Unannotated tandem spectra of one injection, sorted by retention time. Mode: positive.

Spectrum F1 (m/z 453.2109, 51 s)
**DOMINANT [over 50%]** 451.215 453.211
**MINOR [up to 15%]** 393.205 290.299 147.112 411.027 450.926 184.008 203.103 190.978

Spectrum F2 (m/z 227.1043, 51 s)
**DOMINANT [over 50%]** 227.106
**INTERMEDIATE [15 to 50%]** 181.951 204.966 174.985 163.935 208.095 186.962 154.963 166.128 184.043

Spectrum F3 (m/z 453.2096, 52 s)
**DOMINANT [over 50%]** 451.214 453.209
**INTERMEDIATE [15 to 50%]** 393.209
**MINOR [up to 15%]** 394.214 450.205 156.087 305.162 411.161 157.071 219.111

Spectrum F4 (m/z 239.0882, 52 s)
**DOMINANT [over 50%]** 239.092
**INTERMEDIATE [15 to 50%]** 203.873 221.138 155.976 231.921 81.069 134.973 151.112
**MINOR [up to 15%]** 164.927 171.929

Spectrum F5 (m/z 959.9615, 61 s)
**DOMINANT [over 50%]** 957.987
**INTERMEDIATE [15 to 50%]** 247.929 398.876 642.301 825.965 364.737 957.887 488.908
**MINOR [up to 15%]** 212.919 312.886

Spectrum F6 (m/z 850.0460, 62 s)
**DOMINANT [over 50%]** 808.001
**MINOR [up to 15%]** 809.006 675.973 850.052 246.919 212.917 143.986 695.986 185.953 543.965

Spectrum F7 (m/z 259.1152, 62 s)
**DOMINANT [over 50%]** 259.115
**MINOR [up to 15%]** 214.034 109.100 229.058 200.083 88.966 223.061 86.105 170.974 257.246

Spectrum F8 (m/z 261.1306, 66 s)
**DOMINANT [over 50%]** 261.132
**INTERMEDIATE [15 to 50%]** 190.048 179.022 189.117 259.244
**MINOR [up to 15%]** 188.067 252.914 123.130 148.090 145.085

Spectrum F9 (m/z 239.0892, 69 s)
**DOMINANT [over 50%]** 239.089
**INTERMEDIATE [15 to 50%]** 216.029
**MINOR [up to 15%]** 89.058 196.920 163.083 197.889 181.056 163.122 96.090 141.005

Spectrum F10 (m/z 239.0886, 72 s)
**DOMINANT [over 50%]** 239.089
**INTERMEDIATE [15 to 50%]** 216.032
**MINOR [up to 15%]** 89.061 144.082 205.924 233.090 147.017 174.090 154.946 137.083

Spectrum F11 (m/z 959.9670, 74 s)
**DOMINANT [over 50%]** 957.994
**INTERMEDIATE [15 to 50%]** 959.977 236.958 408.108 177.983 279.915 342.915 634.920 773.293 339.935

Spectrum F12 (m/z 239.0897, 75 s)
**DOMINANT [over 50%]** 239.090
**INTERMEDIATE [15 to 50%]** 168.922
**MINOR [up to 15%]** 147.837 203.913 170.943 129.091 221.154 175.095 155.973 233.921

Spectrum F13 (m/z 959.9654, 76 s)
**DOMINANT [over 50%]** 957.995
**INTERMEDIATE [15 to 50%]** 241.937 663.948 706.855 234.913 644.995 470.840 199.979 826.973 453.146

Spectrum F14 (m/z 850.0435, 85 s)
**DOMINANT [over 50%]** 808.001
**INTERMEDIATE [15 to 50%]** 808.999 245.935
**MINOR [up to 15%]** 850.050 563.971 809.989 675.969 543.963 247.939 655.966

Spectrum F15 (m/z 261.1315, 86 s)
**DOMINANT [over 50%]** 261.128
**INTERMEDIATE [15 to 50%]** 259.116 128.062
**MINOR [up to 15%]** 146.082 227.124 215.073 239.879 255.914 159.064 235.163

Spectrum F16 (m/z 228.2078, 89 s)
**DOMINANT [over 50%]** 181.952
**INTERMEDIATE [15 to 50%]** 154.066 146.963 204.970 95.082 156.137 113.965 114.963 183.147 116.949

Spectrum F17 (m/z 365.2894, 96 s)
**DOMINANT [over 50%]** 183.149 156.138
**MINOR [up to 15%]** 184.157 157.143 183.098 325.774 239.216 82.035 100.077 237.078

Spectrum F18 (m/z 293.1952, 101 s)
**DOMINANT [over 50%]** 248.123 211.127 220.135
**INTERMEDIATE [15 to 50%]** 207.129 249.126 293.195 230.107 257.125 165.087 248.032

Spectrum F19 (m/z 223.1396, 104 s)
**DOMINANT [over 50%]** 211.128 207.130
**INTERMEDIATE [15 to 50%]** 159.971 163.113 199.066 188.784 220.143 133.085 159.042 221.144

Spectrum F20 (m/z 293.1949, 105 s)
**DOMINANT [over 50%]** 248.119 220.136
**INTERMEDIATE [15 to 50%]** 156.142 202.122 279.689 207.132 123.119 211.127 211.159 219.139

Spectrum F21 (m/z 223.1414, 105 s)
**DOMINANT [over 50%]** 205.130 220.133 211.125 207.128 159.969
**INTERMEDIATE [15 to 50%]** 156.140 207.090 211.814 189.044 189.074

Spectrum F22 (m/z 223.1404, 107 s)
**DOMINANT [over 50%]** 220.136 211.124
**INTERMEDIATE [15 to 50%]** 139.978 156.938 141.093 182.979 119.060 207.092 131.001 140.067

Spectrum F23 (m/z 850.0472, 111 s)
**DOMINANT [over 50%]** 807.997
**INTERMEDIATE [15 to 50%]** 808.993
**MINOR [up to 15%]** 245.939 850.050 675.987 212.921 227.929 297.935 230.041 359.946

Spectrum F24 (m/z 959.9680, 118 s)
**DOMINANT [over 50%]** 957.988
**INTERMEDIATE [15 to 50%]** 959.957
**MINOR [up to 15%]** 922.003 387.738 600.141 345.989 319.048 902.015 413.488 510.143

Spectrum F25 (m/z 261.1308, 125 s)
**DOMINANT [over 50%]** 261.127
**MINOR [up to 15%]** 175.014 208.978 147.009 175.090 241.077 254.948 98.069 217.198 219.106

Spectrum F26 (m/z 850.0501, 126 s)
**DOMINANT [over 50%]** 808.001
**INTERMEDIATE [15 to 50%]** 809.008 245.939
**MINOR [up to 15%]** 563.977 675.981 228.909 359.946 319.936 655.970 412.952

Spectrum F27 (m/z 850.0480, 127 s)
**DOMINANT [over 50%]** 807.998
**MINOR [up to 15%]** 245.935 675.985 809.001 563.957 543.937 243.936 248.912 850.044 693.983

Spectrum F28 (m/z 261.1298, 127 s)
**DOMINANT [over 50%]** 261.128
**INTERMEDIATE [15 to 50%]** 209.089
**MINOR [up to 15%]** 86.086 201.170 199.169 243.074 255.912 212.896 215.009

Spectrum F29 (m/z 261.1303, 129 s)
**DOMINANT [over 50%]** 261.130
**INTERMEDIATE [15 to 50%]** 229.032 259.115
**MINOR [up to 15%]** 215.982 228.989 254.091 252.916 211.948 256.922 215.031

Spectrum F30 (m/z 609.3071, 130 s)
**DOMINANT [over 50%]** 609.311
**MINOR [up to 15%]** 591.368 607.272 133.081 221.142 551.237 355.240 407.864 312.175 581.218

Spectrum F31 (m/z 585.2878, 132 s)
**DOMINANT [over 50%]** 583.296 585.288
**MINOR [up to 15%]** 525.291 133.087 526.292 155.068 95.085 564.177 287.143 111.041

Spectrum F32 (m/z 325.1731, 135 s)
**DOMINANT [over 50%]** 182.080 136.074 164.070
**INTERMEDIATE [15 to 50%]** 263.166
**MINOR [up to 15%]** 307.142 165.078 177.100 133.080 301.084 179.107

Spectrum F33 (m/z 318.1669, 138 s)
**DOMINANT [over 50%]** 318.166
**INTERMEDIATE [15 to 50%]** 89.059
**MINOR [up to 15%]** 270.203 316.161 133.087 273.126 99.044 131.075 147.075 130.079

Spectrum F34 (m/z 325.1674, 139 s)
**DOMINANT [over 50%]** 263.162 136.076 164.071 182.081
**INTERMEDIATE [15 to 50%]** 307.152 89.059 249.041
**MINOR [up to 15%]** 179.003 147.038 165.074

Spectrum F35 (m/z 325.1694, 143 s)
**DOMINANT [over 50%]** 182.081 164.069
**INTERMEDIATE [15 to 50%]** 263.161 136.076
**MINOR [up to 15%]** 307.153 126.093 183.088 89.058 83.086 133.083

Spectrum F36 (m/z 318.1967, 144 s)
**DOMINANT [over 50%]** 89.058 133.086
**INTERMEDIATE [15 to 50%]** 177.114 124.083 102.068 316.207 270.206 87.045 135.109
**MINOR [up to 15%]** 190.076

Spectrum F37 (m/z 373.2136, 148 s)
**DOMINANT [over 50%]** 89.059 133.088
**INTERMEDIATE [15 to 50%]** 144.078 177.109 166.089
**MINOR [up to 15%]** 371.235 102.067 225.099 371.160 188.108

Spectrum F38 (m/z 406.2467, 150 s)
**DOMINANT [over 50%]** 89.059 133.086
**INTERMEDIATE [15 to 50%]** 177.111 102.067
**MINOR [up to 15%]** 124.080 80.054 403.711 404.202 155.101 166.090

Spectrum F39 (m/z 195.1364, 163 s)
**DOMINANT [over 50%]** 195.136
**INTERMEDIATE [15 to 50%]** 177.123 89.060
**MINOR [up to 15%]** 81.072 133.087 159.120 148.128 79.057 121.075 135.081

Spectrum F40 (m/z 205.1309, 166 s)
**DOMINANT [over 50%]** 205.128
**MINOR [up to 15%]** 141.060 195.243 129.998 144.081 197.131 187.111 177.087 181.064 178.127

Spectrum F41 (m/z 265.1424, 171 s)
**DOMINANT [over 50%]** 265.141
**MINOR [up to 15%]** 181.104 254.140 177.095 220.096 131.080 149.096 191.146 177.128 191.105

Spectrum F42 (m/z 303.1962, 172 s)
**DOMINANT [over 50%]** 285.187 303.193
**INTERMEDIATE [15 to 50%]** 286.188 132.027
**MINOR [up to 15%]** 95.084 120.082 81.069 169.102 202.132 185.118

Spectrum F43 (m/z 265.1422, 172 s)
**DOMINANT [over 50%]** 265.142
**MINOR [up to 15%]** 170.083 130.123 159.074 221.157 125.062 173.082 151.081 187.149 203.142

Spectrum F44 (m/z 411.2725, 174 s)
**DOMINANT [over 50%]** 411.274
**MINOR [up to 15%]** 409.259 294.202 159.120 157.099 225.165 97.064 177.032 409.188 121.030

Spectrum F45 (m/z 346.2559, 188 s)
**DOMINANT [over 50%]** 346.255 107.085 210.146 95.084 85.066 97.064
**INTERMEDIATE [15 to 50%]** 93.069 139.112 121.060 327.229

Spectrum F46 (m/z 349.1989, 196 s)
**DOMINANT [over 50%]** 349.200
**INTERMEDIATE [15 to 50%]** 347.188 95.084
**MINOR [up to 15%]** 295.229 139.114 281.244 133.090 119.087 229.154 261.168

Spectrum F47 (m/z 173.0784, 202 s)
**DOMINANT [over 50%]** 173.079
**MINOR [up to 15%]** 150.013 154.972 97.066 154.067 167.952 95.050 149.959 80.993 98.105

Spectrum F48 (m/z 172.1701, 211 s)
**DOMINANT [over 50%]** 172.171
**INTERMEDIATE [15 to 50%]** 95.084
**MINOR [up to 15%]** 88.077 127.041 153.088

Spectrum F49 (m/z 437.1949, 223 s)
**DOMINANT [over 50%]** 435.272 437.192
**MINOR [up to 15%]** 435.183 375.239 376.253 119.086 303.119 215.146 170.981 262.192

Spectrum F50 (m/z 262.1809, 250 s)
**DOMINANT [over 50%]** 262.181
**INTERMEDIATE [15 to 50%]** 244.168 229.146
**MINOR [up to 15%]** 245.173 214.124 230.152 173.085 188.110 215.122 201.112

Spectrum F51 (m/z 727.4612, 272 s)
**DOMINANT [over 50%]** 727.461
**INTERMEDIATE [15 to 50%]** 725.370
**MINOR [up to 15%]** 724.405 485.286 545.312 605.326 133.086 665.357 606.329 417.256

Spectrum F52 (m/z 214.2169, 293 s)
**DOMINANT [over 50%]** 214.218
**MINOR [up to 15%]** 83.049 105.051 155.070 208.058

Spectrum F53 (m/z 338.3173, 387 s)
**DOMINANT [over 50%]** 338.315 268.301
**INTERMEDIATE [15 to 50%]** 336.304
**MINOR [up to 15%]** 269.309 261.260 270.304 81.070 254.284 86.065 224.129

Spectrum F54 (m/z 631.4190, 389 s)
**DOMINANT [over 50%]** 631.417 629.424
**MINOR [up to 15%]** 568.420 456.296 344.164 154.084 242.102 182.078 200.088 572.417

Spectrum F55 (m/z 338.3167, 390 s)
**DOMINANT [over 50%]** 338.317 268.301
**MINOR [up to 15%]** 269.299 336.299 224.127 254.285 310.325 121.101 139.074 81.069

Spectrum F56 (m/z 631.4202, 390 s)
**DOMINANT [over 50%]** 631.420 629.424
**MINOR [up to 15%]** 568.426 569.417 154.087 200.096 186.077 539.321 182.078 167.097

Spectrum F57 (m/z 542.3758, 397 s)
**DOMINANT [over 50%]** 542.374 539.295
**INTERMEDIATE [15 to 50%]** 275.112 540.294
**MINOR [up to 15%]** 408.226 451.239 423.246 439.280 483.367 437.223

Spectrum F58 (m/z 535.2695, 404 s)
**DOMINANT [over 50%]** 535.271
**MINOR [up to 15%]** 533.427 447.215 419.224 433.234 507.276 236.126 420.230 447.242 406.215

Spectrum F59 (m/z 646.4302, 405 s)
**DOMINANT [over 50%]** 646.430
**MINOR [up to 15%]** 474.282 644.418 216.138 262.145 414.256 190.160 280.155 121.100 343.332

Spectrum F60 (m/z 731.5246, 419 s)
**DOMINANT [over 50%]** 731.529 729.513
**INTERMEDIATE [15 to 50%]** 264.268
**MINOR [up to 15%]** 712.574 550.523 265.273 252.271 713.581 551.527 533.511

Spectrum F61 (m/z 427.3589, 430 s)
**DOMINANT [over 50%]** 427.356
**MINOR [up to 15%]** 133.104 111.121 145.103 245.161 165.093 95.084 97.100 123.118 175.146

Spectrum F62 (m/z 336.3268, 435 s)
**DOMINANT [over 50%]** 336.328
**MINOR [up to 15%]** 83.089 280.268 100.080 224.125 321.316 254.244 262.273 98.065 89.058

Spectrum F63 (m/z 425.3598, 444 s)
**DOMINANT [over 50%]** 425.359
**MINOR [up to 15%]** 423.364 135.119 166.094 165.092 109.106 107.083 125.063 85.097 81.070

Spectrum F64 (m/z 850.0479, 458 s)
**DOMINANT [over 50%]** 807.999
**MINOR [up to 15%]** 809.005 847.558 675.982 850.037 299.925 245.938 243.941 255.235 563.962

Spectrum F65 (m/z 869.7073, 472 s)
**DOMINANT [over 50%]** 98.984
**INTERMEDIATE [15 to 50%]** 435.360 267.172
**MINOR [up to 15%]** 116.995 436.364 865.710 866.715

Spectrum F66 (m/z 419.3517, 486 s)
**DOMINANT [over 50%]** 153.055 419.353
**MINOR [up to 15%]** 125.060 154.059 98.983 417.318 141.052 145.104 99.045 109.101

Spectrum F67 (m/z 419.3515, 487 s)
**DOMINANT [over 50%]** 153.054 419.352
**INTERMEDIATE [15 to 50%]** 125.061
**MINOR [up to 15%]** 154.059 141.053 99.046 95.082 167.072

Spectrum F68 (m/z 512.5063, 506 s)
**DOMINANT [over 50%]** 494.493
**INTERMEDIATE [15 to 50%]** 512.503 270.283 495.501 242.248 252.269
**MINOR [up to 15%]** 284.293 95.085 288.291 240.263

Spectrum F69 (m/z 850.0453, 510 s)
**DOMINANT [over 50%]** 807.999
**INTERMEDIATE [15 to 50%]** 847.624 809.007 245.938
**MINOR [up to 15%]** 380.172 362.154 850.053 436.235 675.986 311.293

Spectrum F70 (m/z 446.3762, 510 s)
**DOMINANT [over 50%]** 428.365
**INTERMEDIATE [15 to 50%]** 429.370 165.090 446.373 203.106 179.069 161.059
**MINOR [up to 15%]** 427.355 151.077 139.077

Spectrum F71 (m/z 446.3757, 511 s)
**DOMINANT [over 50%]** 428.367
**INTERMEDIATE [15 to 50%]** 429.371 203.106 165.092 446.370
**MINOR [up to 15%]** 164.085 179.073 175.073 151.074 176.083

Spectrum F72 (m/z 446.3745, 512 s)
**DOMINANT [over 50%]** 428.366
**INTERMEDIATE [15 to 50%]** 165.091 446.378 429.371 203.106 175.075
**MINOR [up to 15%]** 177.091 189.089 179.071 204.115

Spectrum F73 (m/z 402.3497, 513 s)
**DOMINANT [over 50%]** 402.349
**INTERMEDIATE [15 to 50%]** 137.060 177.091 136.052
**MINOR [up to 15%]** 138.067 150.066 163.076 191.109 121.064 178.095

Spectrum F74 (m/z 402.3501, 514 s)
**DOMINANT [over 50%]** 402.349
**INTERMEDIATE [15 to 50%]** 137.060 177.091
**MINOR [up to 15%]** 136.051 138.067 150.067 163.076 400.368 121.064 192.112

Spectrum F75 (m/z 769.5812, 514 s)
**DOMINANT [over 50%]** 769.580
**MINOR [up to 15%]** 227.202 283.265 554.408 238.070 766.622 164.069 284.269 555.413 424.265

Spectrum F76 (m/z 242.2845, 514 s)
**DOMINANT [over 50%]** 242.285
**MINOR [up to 15%]** 173.133 84.078

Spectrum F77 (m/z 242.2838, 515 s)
**DOMINANT [over 50%]** 242.284
**MINOR [up to 15%]** 241.983 242.252 242.734

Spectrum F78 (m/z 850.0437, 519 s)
**DOMINANT [over 50%]** 807.999
**INTERMEDIATE [15 to 50%]** 809.004
**MINOR [up to 15%]** 850.041 675.984 248.916 175.990 283.262 245.938 311.296 563.967

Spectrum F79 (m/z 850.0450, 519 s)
**DOMINANT [over 50%]** 808.001
**INTERMEDIATE [15 to 50%]** 675.986 850.057
**MINOR [up to 15%]** 809.005 245.935 563.968 175.986 248.917 359.940 655.970

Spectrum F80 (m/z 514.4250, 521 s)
**DOMINANT [over 50%]** 165.090 98.060
**INTERMEDIATE [15 to 50%]** 514.429 160.077
**MINOR [up to 15%]** 177.099 159.090 512.505 429.366 132.084 428.358

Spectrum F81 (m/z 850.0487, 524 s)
**DOMINANT [over 50%]** 807.999
**MINOR [up to 15%]** 245.935 850.047 847.633 385.342 675.987 809.001 543.965 98.983 431.948

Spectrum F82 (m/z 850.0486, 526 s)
**DOMINANT [over 50%]** 808.002
**INTERMEDIATE [15 to 50%]** 385.344 809.005
**MINOR [up to 15%]** 675.982 245.936 463.398 386.346 98.984 243.937 247.935

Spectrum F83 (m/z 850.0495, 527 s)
**DOMINANT [over 50%]** 807.999
**INTERMEDIATE [15 to 50%]** 809.003
**MINOR [up to 15%]** 98.984 675.978 385.350 246.920 248.917 847.618 563.963 245.939

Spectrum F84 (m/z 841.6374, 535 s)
**DOMINANT [over 50%]** 841.637
**MINOR [up to 15%]** 255.230 283.264 284.266 837.683 256.236 311.296 838.689 227.203 95.086

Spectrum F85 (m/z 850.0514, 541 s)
**DOMINANT [over 50%]** 808.000
**INTERMEDIATE [15 to 50%]** 809.006 850.047
**MINOR [up to 15%]** 245.938 246.925 675.998 311.293 563.961 319.941 693.997

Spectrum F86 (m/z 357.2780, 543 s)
**DOMINANT [over 50%]** 357.281
**INTERMEDIATE [15 to 50%]** 163.151 107.084 141.093 187.153 355.239 119.081 173.134 322.271 340.274

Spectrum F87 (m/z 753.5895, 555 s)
**DOMINANT [over 50%]** 753.583
**MINOR [up to 15%]** 708.559 358.337 88.078 285.111 132.062 214.159 123.118 237.105 526.392

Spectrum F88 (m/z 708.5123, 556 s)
**DOMINANT [over 50%]** 663.455 495.267 439.203 664.456
**INTERMEDIATE [15 to 50%]** 327.078 383.142 551.329 607.389 496.271 708.512

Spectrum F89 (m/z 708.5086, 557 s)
**DOMINANT [over 50%]** 663.453 495.268
**INTERMEDIATE [15 to 50%]** 439.204 664.459 327.078 496.270 607.390 551.333 383.143 251.047

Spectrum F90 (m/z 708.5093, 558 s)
**DOMINANT [over 50%]** 663.455 495.266 664.455
**INTERMEDIATE [15 to 50%]** 439.202 496.270 327.078 607.391 551.329 383.139
**MINOR [up to 15%]** 608.393

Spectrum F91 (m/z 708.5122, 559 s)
**DOMINANT [over 50%]** 663.456 495.266 664.456
**INTERMEDIATE [15 to 50%]** 439.201 327.079 551.330 496.271 607.386 383.141
**MINOR [up to 15%]** 708.518

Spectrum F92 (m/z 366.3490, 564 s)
**DOMINANT [over 50%]** 296.332 366.346
**INTERMEDIATE [15 to 50%]** 297.339
**MINOR [up to 15%]** 364.327 109.070 282.319 338.385 299.027 112.076 236.089

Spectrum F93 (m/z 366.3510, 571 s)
**DOMINANT [over 50%]** 366.349 296.332
**INTERMEDIATE [15 to 50%]** 364.333
**MINOR [up to 15%]** 297.340 182.093 191.142 126.067 159.119

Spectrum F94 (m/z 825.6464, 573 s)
**DOMINANT [over 50%]** 825.644
**MINOR [up to 15%]** 284.267 283.265 821.686 569.411 311.296 313.301 95.084 822.709 285.272

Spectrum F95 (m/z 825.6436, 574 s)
**DOMINANT [over 50%]** 825.643
**MINOR [up to 15%]** 284.268 283.261 821.688 822.691 311.299 312.297

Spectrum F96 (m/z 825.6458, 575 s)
**DOMINANT [over 50%]** 825.644
**MINOR [up to 15%]** 283.266 821.690 822.684 284.267 256.228 821.651

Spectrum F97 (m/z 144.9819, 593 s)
**DOMINANT [over 50%]** 121.965
**INTERMEDIATE [15 to 50%]** 144.985

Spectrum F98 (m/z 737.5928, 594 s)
**DOMINANT [over 50%]** 737.592
**MINOR [up to 15%]** 735.489 657.120 397.345 735.449 481.349 207.154 735.312 135.119 731.985

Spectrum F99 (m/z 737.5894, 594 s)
**DOMINANT [over 50%]** 737.590
**MINOR [up to 15%]** 735.458 283.265 292.305 735.036 735.754 95.084 149.133 347.074 87.042

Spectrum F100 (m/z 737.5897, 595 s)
**DOMINANT [over 50%]** 737.591
**MINOR [up to 15%]** 735.456 284.264 283.263 689.442 583.487 95.087 295.140 374.178 197.089

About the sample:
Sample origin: Homo sapiens
Mass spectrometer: maXis
Material: feces (swab extract)
Extract: 90% ethanol
Dataset: AMG 500 09202016
Tags: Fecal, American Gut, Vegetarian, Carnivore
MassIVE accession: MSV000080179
